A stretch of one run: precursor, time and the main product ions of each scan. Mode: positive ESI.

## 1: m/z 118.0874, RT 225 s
118.0860 / 999
118.1272 / 204
118.3923 / 53

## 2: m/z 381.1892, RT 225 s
149.1035 / 73
151.1500 / 68
173.0955 / 144
174.1043 / 72
191.1062 / 999
192.1086 / 146
209.1225 / 77
219.1061 / 136
226.0965 / 73
233.1177 / 213
234.1178 / 125
261.1135 / 104
283.1676 / 93
290.1867 / 79
317.1809 / 189
335.1886 / 135
345.1654 / 210
379.6810 / 69

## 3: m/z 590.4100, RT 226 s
117.0571 / 217
133.0901 / 192
147.1006 / 254
191.1320 / 334
238.9263 / 131
243.1224 / 117
351.2325 / 134
366.2455 / 88
375.1727 / 88
379.0937 / 91
381.2503 / 195
407.2206 / 96
443.1424 / 109
457.2941 / 91
529.1161 / 123
573.3807 / 315
574.3844 / 366
590.4153 / 999

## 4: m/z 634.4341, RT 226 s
133.0839 / 462
145.0846 / 177
177.1113 / 125
244.1168 / 105
269.0896 / 108
279.1596 / 126
293.1928 / 200
323.0895 / 138
510.3687 / 108
511.2062 / 115
594.9587 / 175
599.4112 / 121
617.4033 / 235
618.4182 / 254
619.4249 / 128
631.3351 / 200
632.4221 / 123
634.4366 / 999

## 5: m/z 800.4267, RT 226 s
89.0602 / 98
131.0690 / 114
133.0850 / 93
177.1167 / 131
193.0495 / 546
194.0583 / 89
221.1239 / 98
237.0763 / 369
263.1034 / 103
275.1645 / 275
313.1667 / 172
464.7798 / 110
615.3221 / 113
651.3177 / 100
708.3528 / 161
783.4084 / 333
797.5366 / 103
800.4258 / 999

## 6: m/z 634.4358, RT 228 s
89.0639 / 243
103.0424 / 147
115.0778 / 120
129.0916 / 112
133.0871 / 129
147.1023 / 159
185.1016 / 201
228.1309 / 141
381.2389 / 135
440.2920 / 120
512.1922 / 136
554.1371 / 122
587.2625 / 132
617.4048 / 299
618.4238 / 225
631.3278 / 112
632.4279 / 240
634.4318 / 999

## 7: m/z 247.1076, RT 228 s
155.1633 / 177
195.0883 / 240
247.1070 / 999

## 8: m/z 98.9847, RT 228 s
98.9845 / 999

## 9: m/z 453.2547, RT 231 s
147.0987 / 240
149.0245 / 257
193.0491 / 999
193.0801 / 510
194.1848 / 359
205.1421 / 287
219.1557 / 263
226.2215 / 325
228.1226 / 346
293.1442 / 322
302.0260 / 240
323.2043 / 304
375.1957 / 387
398.9800 / 284
412.7491 / 260
415.2538 / 246
430.9053 / 363
447.2230 / 291

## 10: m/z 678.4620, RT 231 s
101.0634 / 222
115.0793 / 238
147.1029 / 246
177.1126 / 201
224.1340 / 235
243.0007 / 222
249.1818 / 240
291.1848 / 246
305.0676 / 256
324.1845 / 211
328.2805 / 211
341.2426 / 196
373.1977 / 246
449.1711 / 196
503.1947 / 201
661.4551 / 227
676.2501 / 204
678.4673 / 999

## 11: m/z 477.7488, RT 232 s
89.0559 / 179
149.0248 / 130
193.0497 / 999
194.0547 / 133
237.0750 / 152
264.1848 / 116
282.9713 / 69
295.1629 / 72
325.1191 / 152
325.6827 / 85
343.1204 / 85
348.1844 / 79
372.6653 / 79
375.2169 / 78
415.0987 / 124
457.0965 / 88
469.2242 / 97
475.2881 / 109

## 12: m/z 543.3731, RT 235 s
98.9210 / 330
103.0761 / 895
133.0888 / 854
147.0999 / 999
157.1250 / 435
163.1260 / 275
175.1389 / 390
177.1220 / 271
203.1116 / 271
321.2222 / 323
325.1311 / 279
395.0308 / 330
422.3404 / 286
443.2215 / 301
465.1210 / 401
485.4056 / 301
509.9902 / 338
522.0193 / 312

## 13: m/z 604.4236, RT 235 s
87.0425 / 222
115.0727 / 134
117.0911 / 146
133.0893 / 139
134.0939 / 142
177.0568 / 134
177.1145 / 205
221.1401 / 126
274.1823 / 134
435.2258 / 121
511.3626 / 123
581.2075 / 125
587.4060 / 199
588.3548 / 152
596.3665 / 151
601.3444 / 121
602.6917 / 151
604.4219 / 999

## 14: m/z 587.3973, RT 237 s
101.0996 / 502
117.0954 / 532
133.0843 / 686
159.1000 / 550
161.1212 / 473
205.1449 / 999
206.1417 / 686
308.2223 / 461
351.2403 / 597
362.1950 / 644
395.2787 / 550
409.2729 / 573
434.1396 / 780
551.2791 / 585
558.6419 / 461
562.2945 / 633
569.3776 / 526
587.3942 / 567

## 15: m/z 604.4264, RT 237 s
103.0387 / 62
103.0781 / 94
147.1022 / 121
151.0942 / 74
175.9913 / 64
221.1441 / 74
263.1945 / 73
322.2075 / 63
447.2458 / 65
468.7432 / 73
484.0930 / 69
514.8143 / 65
546.2781 / 64
587.4097 / 218
588.4095 / 194
602.3676 / 115
602.4238 / 71
604.4223 / 999

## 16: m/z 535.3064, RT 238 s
85.0662 / 330
89.0584 / 253
133.0882 / 266
177.1096 / 220
186.0708 / 233
193.0504 / 669
194.0602 / 186
219.0277 / 174
237.0800 / 534
263.1443 / 181
272.9893 / 184
325.1287 / 294
358.0013 / 174
372.2093 / 197
492.2511 / 312
498.0930 / 192
533.3793 / 253
535.3073 / 999

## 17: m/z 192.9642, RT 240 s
110.9997 / 165
130.0154 / 90
135.0321 / 114
139.0015 / 46
148.9727 / 80
149.0303 / 89
173.9572 / 114
174.9529 / 714
176.1906 / 24
192.9638 / 999

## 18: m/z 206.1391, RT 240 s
76.0739 / 59
85.0634 / 62
137.1597 / 15
170.1183 / 112
188.1295 / 148
189.1324 / 45
206.1411 / 999

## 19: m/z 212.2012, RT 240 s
80.9479 / 118
125.9836 / 158
132.8907 / 136
155.1524 / 256
159.9834 / 299
164.9852 / 96
172.9830 / 256
212.2016 / 999

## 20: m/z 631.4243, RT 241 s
89.0606 / 397
101.0579 / 346
103.0766 / 385
115.0787 / 397
131.0686 / 322
178.1195 / 346
191.1261 / 417
215.0094 / 488
228.1212 / 704
245.1192 / 319
249.1676 / 393
377.0693 / 299
396.2820 / 315
419.2821 / 322
439.2885 / 299
547.3522 / 350
597.3033 / 322
631.4181 / 999

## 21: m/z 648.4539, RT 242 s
95.0835 / 172
101.0590 / 156
117.0893 / 150
145.0946 / 178
193.0490 / 172
221.1254 / 156
228.1346 / 170
337.2408 / 154
384.1275 / 186
386.0146 / 160
393.0367 / 225
601.3798 / 170
606.2542 / 154
631.4236 / 249
632.4232 / 218
646.3464 / 184
646.4379 / 372
648.4518 / 999

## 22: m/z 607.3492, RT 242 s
131.0714 / 314
133.0815 / 150
134.1036 / 217
177.1619 / 169
193.0493 / 999
221.1353 / 190
228.1220 / 155
237.0767 / 495
238.0734 / 167
251.1850 / 198
313.2060 / 167
325.1259 / 146
326.1222 / 159
453.2075 / 184
493.1211 / 163
565.1978 / 188
598.8251 / 418
607.3490 / 336

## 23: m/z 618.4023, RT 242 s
89.0601 / 298
133.0641 / 270
177.1128 / 403
219.1256 / 260
228.9058 / 505
268.9906 / 266
269.9302 / 280
269.9686 / 280
340.0364 / 330
353.9601 / 287
374.1685 / 280
395.9722 / 449
431.1795 / 270
431.2953 / 277
435.1236 / 291
585.2840 / 263
599.3680 / 330
618.4069 / 999

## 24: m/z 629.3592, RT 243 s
149.0282 / 228
177.1178 / 283
193.0495 / 999
194.0536 / 181
233.0849 / 169
235.1704 / 186
237.0744 / 832
238.0836 / 390
240.1062 / 185
252.1678 / 177
325.1271 / 264
350.1546 / 179
376.2525 / 188
392.7158 / 226
620.8575 / 185
621.3498 / 335
621.8413 / 247
629.3523 / 238

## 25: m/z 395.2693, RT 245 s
80.9462 / 212
116.0355 / 324
118.0901 / 999
176.1057 / 238
193.1228 / 185
213.1647 / 228
217.1052 / 328
220.1701 / 314
259.0849 / 232
274.1133 / 321
277.1252 / 179
303.1834 / 179
311.1623 / 245
321.1675 / 222
331.1597 / 192
349.1650 / 182
374.2830 / 225
377.2328 / 235

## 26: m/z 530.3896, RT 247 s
97.1026 / 312
104.0793 / 450
133.0853 / 341
149.1240 / 350
171.0945 / 379
199.1255 / 379
219.1598 / 458
220.1613 / 441
221.1412 / 400
325.2935 / 412
383.0350 / 383
389.1329 / 337
444.0105 / 366
453.0643 / 375
493.0284 / 599
513.3555 / 479
513.3900 / 346
530.3921 / 999

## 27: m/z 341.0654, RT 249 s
149.0170 / 213
193.0512 / 999
203.1059 / 259
247.2109 / 165
248.2101 / 119
249.1912 / 122
281.1316 / 246
293.2155 / 213
303.2138 / 165
305.1709 / 127
305.2127 / 127
307.1494 / 66
307.1979 / 145
309.0776 / 256
321.0104 / 142
321.1703 / 162
321.2081 / 794
322.2207 / 104

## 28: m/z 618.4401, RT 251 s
133.0857 / 433
191.0860 / 171
191.1219 / 201
205.1442 / 175
229.1266 / 149
261.1628 / 203
289.9487 / 316
308.2140 / 167
331.9513 / 153
340.2292 / 153
353.2137 / 145
407.1701 / 165
437.2450 / 145
540.0090 / 433
545.0590 / 153
602.4105 / 173
616.3867 / 147
618.4377 / 999

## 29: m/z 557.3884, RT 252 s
89.0579 / 797
95.0491 / 444
100.0829 / 404
124.0796 / 853
133.0881 / 999
161.1164 / 711
210.1140 / 545
221.1364 / 762
222.1521 / 404
243.1477 / 404
355.1835 / 651
377.6822 / 490
428.1596 / 419
461.3055 / 494
512.3167 / 575
551.1295 / 429
554.9062 / 631
557.3929 / 706

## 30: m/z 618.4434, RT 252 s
101.0600 / 179
147.1026 / 205
161.1164 / 181
191.1379 / 245
197.1124 / 174
228.9095 / 185
284.2103 / 215
291.0699 / 200
354.9396 / 172
365.2495 / 194
368.6839 / 164
433.9809 / 190
515.9120 / 243
539.9919 / 170
601.4118 / 385
602.9614 / 211
616.4255 / 170
618.4418 / 999

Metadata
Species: Homo sapiens
Instrument: maXis
Preparation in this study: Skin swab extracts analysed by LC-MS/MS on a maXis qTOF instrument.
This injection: material: skin swab extract
Project: skin swabs
Keywords: skin swabs, lesions
